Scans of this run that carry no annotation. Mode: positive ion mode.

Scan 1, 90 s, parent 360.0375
116.1068|56
214.1067|32
257.0891|71
360.0372|999

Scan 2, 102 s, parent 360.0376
116.1067|105
123.1166|28
216.1221|22
257.0888|76
360.0371|999

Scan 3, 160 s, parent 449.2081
161.0544|127
173.0543|72
205.0803|220
217.0802|194
237.1068|59
249.1065|999
250.1093|60
279.1170|143
387.1713|336
419.1986|143

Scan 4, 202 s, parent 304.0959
113.0595|999
229.0490|128
240.0533|52
258.0643|403
260.0890|144
261.0749|209
276.0748|109
281.0804|64
287.0546|66

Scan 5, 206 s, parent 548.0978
182.0598|112
197.0829|52
315.1117|74
316.1194|169
333.1224|82
334.1302|137
368.0676|205
486.0969|312
504.1077|999
505.1107|158

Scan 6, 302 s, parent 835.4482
192.0264|194
269.1872|52
394.1978|34
402.2027|141
419.1773|77
419.2409|61
420.2136|999
421.2167|149
438.2240|277
439.2275|70

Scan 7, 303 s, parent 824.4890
394.1980|140
409.2552|999
410.2584|140
438.2240|950
439.2274|159
515.2974|33

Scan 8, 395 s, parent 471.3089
85.0646|703
99.0803|405
107.0853|345
109.1010|967
111.0802|863
155.1061|400
173.0958|582
187.1114|369
453.3003|999
471.3142|978

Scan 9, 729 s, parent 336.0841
229.9590|999
232.8700|110
233.9902|132
238.9955|292
257.0062|110
272.8651|137
290.8755|157
295.0578|257
313.0686|504
336.0845|448

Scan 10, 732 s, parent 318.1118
254.0686|105
254.8433|61
272.0799|999
272.8544|144
273.0841|61
277.0857|66
290.0903|294
295.0957|407
295.8688|71
318.1128|107

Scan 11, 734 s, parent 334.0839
158.9736|86
252.0303|67
270.0417|649
271.0453|52
288.0523|752
289.0570|51
293.0576|999
294.0630|82
311.0683|261
334.0840|452

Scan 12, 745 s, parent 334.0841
158.9736|74
252.0302|63
270.0417|548
271.0455|37
288.0522|611
289.0566|43
293.0576|999
294.0649|74
311.0682|254
334.0840|259

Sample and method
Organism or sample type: Alternaria
MS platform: Q Exactive
This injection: material: fungal culture extract; method: C18 reverse phase, positive ESI, Q Exactive; time: 3 weeks; extract: ethyl acetate
Dataset: Chemical and Genetic Fungal Diversity
